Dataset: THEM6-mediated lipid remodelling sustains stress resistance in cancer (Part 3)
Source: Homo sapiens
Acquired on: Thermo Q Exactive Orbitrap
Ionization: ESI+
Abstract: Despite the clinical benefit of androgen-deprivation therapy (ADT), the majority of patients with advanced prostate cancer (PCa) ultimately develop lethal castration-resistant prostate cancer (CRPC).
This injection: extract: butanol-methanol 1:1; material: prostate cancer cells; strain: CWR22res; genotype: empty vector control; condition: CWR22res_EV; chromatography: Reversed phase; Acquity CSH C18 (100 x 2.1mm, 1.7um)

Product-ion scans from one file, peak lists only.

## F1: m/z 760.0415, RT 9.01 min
184.0728	1.00

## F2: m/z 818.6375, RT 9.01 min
132.1703	0.06;
135.8907	0.05;
184.0728	1.00;
184.1206	0.05;
534.1982	0.06;
760.5770	0.16;
775.2965	0.08;
802.2939	0.07

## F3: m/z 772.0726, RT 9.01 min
146.9812	0.07;
184.0727	1.00;
185.0764	0.06

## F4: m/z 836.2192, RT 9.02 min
184.0726	1.00;
355.0688	0.06;
357.0679	0.05

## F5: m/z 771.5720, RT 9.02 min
146.9812	0.10;
184.0727	1.00;
185.0764	0.08;
599.4981	0.06;
723.4908	0.06;
760.5767	0.05

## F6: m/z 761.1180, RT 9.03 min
184.0728	1.00;
185.0762	0.09

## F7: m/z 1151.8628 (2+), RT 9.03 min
184.0727	1.00;
264.3416	0.07;
280.3304	0.07;
432.9523	0.08;
454.4184	0.07;
488.6182	0.10;
599.5027	0.24;
600.5050	0.12;
688.3355	0.09;
723.4986	0.26;
724.4911	0.17;
760.5847	0.42;
761.5943	0.26;
782.5667	0.71;
783.5689	0.45;
843.4697	0.08;
880.0180	0.09;
1521.1532	0.23;
1543.1373	0.15

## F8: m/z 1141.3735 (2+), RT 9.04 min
184.0727	1.00;
185.0759	0.08;
760.5835	0.40;
761.5850	0.35;
762.5905	0.08;
1521.1566	0.18;
1522.1715	0.24

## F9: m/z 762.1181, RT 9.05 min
184.0728	1.00;
185.0763	0.21;
186.0771	0.07

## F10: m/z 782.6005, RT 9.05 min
86.0961	0.38;
86.9519	0.04;
146.9813	0.86;
184.0727	1.00;
577.5176	0.25;
599.4995	0.81;
723.4901	0.61

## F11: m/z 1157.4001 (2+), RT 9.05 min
184.0728	1.00;
760.5814	0.92;
761.5861	0.12;
1520.1553	0.47;
1521.1456	0.16

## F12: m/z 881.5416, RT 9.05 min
75.0515	0.12;
127.8306	0.16;
135.0267	0.14;
208.7961	0.13;
330.2335	0.14;
371.9602	0.14;
600.5029	0.19;
724.4943	0.28;
783.5587	1.00

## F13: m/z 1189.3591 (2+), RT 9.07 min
184.0727	1.00;
185.0760	0.06;
290.2841	0.05;
302.7091	0.05;
306.6600	0.05;
760.5807	0.65;
761.5843	0.35;
765.5645	0.07;
1020.3883	0.08;
1520.1580	0.22;
1521.1753	0.29;
1740.1752	0.09

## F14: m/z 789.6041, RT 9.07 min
184.0727	1.00;
185.0762	0.38;
186.0769	0.24;
789.6042	0.08

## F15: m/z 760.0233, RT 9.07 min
184.0728	1.00

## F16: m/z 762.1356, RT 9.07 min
184.0727	1.00;
185.0762	0.24;
186.0771	0.08

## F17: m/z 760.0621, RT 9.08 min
184.0726	1.00

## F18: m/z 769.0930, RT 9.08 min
184.0728	1.00;
760.5822	0.12

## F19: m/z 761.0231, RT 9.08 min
184.0728	1.00

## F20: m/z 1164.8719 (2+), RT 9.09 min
184.0728	1.00;
191.1039	0.13;
461.1927	0.18;
582.2193	0.20;
723.4874	0.25;
760.5887	0.26;
761.5859	0.27;
782.5609	0.37;
783.5752	0.36;
808.5856	0.36;
870.6651	0.20;
1094.8273	0.25;
1132.6882	0.24;
1489.6499	0.27;
1569.1230	0.28

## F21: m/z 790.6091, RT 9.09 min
184.0728	0.05;
605.5484	1.00

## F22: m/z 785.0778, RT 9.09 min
86.0962	0.08;
146.9814	0.18;
184.0728	1.00;
185.0765	0.08;
380.7271	0.04;
599.4986	0.04;
782.5548	0.05

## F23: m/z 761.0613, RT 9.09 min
184.0726	1.00;
185.0761	0.08

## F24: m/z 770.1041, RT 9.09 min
184.0727	1.00;
185.0761	0.10;
761.5784	0.06

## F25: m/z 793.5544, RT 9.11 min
81.0695	0.05;
95.0853	0.05;
184.0724	0.08;
606.5508	0.15;
607.5557	0.11;
608.5578	0.40;
651.5296	0.06;
652.5355	1.00

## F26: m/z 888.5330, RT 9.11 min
605.5475	1.00

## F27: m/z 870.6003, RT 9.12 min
98.0932	0.04;
117.8525	0.05;
239.0908	0.04;
330.2921	0.05;
407.9126	0.05;
411.8900	0.05;
490.8038	0.05;
493.6717	0.05;
515.1296	0.05;
549.6434	0.05;
559.9406	0.05;
593.5480	1.00;
648.2713	0.05;
819.9047	0.05

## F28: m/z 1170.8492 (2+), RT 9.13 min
184.0727	1.00;
198.5073	0.06;
266.7453	0.06;
442.2115	0.07;
478.6236	0.08;
605.5473	0.57;
606.5501	0.36;
760.5822	0.27;
761.5824	0.16;
995.1937	0.10;
1235.2516	0.12;
1966.1284	0.11;
2158.6338	0.12

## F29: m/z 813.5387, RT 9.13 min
120.1237	0.05;
120.9659	0.08;
184.0726	1.00;
185.0767	0.14;
186.0775	0.18;
207.9975	0.67;
209.0016	0.06;
401.3042	0.05;
606.5491	0.09

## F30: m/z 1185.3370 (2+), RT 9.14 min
517.0132	0.04;
605.5485	1.00;
606.5527	0.42;
651.5377	0.06;
862.8947	0.04;
1157.3754	0.05;
1242.0806	0.05

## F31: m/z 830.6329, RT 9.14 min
80.0755	0.05;
80.9428	0.05;
131.0627	0.06;
147.0967	0.06;
184.0727	1.00;
330.8778	0.06;
372.0075	0.06;
380.1188	0.06;
401.8802	0.06;
560.2247	0.06;
786.5916	0.19

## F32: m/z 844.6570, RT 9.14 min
141.1328	0.09;
184.0728	1.00;
231.9377	0.09;
304.1384	0.08;
366.1274	0.08;
524.1740	0.08;
636.7353	0.10;
655.3918	0.10;
663.6661	0.09

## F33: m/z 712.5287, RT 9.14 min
187.2136	0.33;
326.3475	0.35;
341.8845	0.41;
349.2719	1.00;
544.9755	0.41;
549.3339	0.39

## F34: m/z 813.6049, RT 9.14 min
101.9004	0.04;
162.2118	0.05;
184.0728	1.00;
185.0763	0.30;
186.0771	0.21;
207.9972	0.66;
209.0005	0.07;
606.5498	0.13;
628.5272	0.08

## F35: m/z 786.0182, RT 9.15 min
184.0728	1.00

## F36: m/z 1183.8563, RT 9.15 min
184.0728	1.00;
185.0762	0.06;
345.7360	0.05;
404.8098	0.05;
605.5478	0.42;
606.5522	0.23;
786.5887	0.15;
787.5886	0.11

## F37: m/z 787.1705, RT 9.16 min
184.0728	1.00;
185.0763	0.13

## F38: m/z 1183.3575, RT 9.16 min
115.8754	0.04;
131.0770	0.05;
148.0713	0.04;
175.1605	0.05;
184.0727	1.00;
203.1829	0.05;
605.5474	0.54;
606.5522	0.06;
786.6011	0.21;
917.1876	0.06

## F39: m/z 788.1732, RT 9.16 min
184.0728	1.00;
185.0762	0.20;
186.0772	0.07

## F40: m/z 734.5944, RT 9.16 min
184.0728	1.00
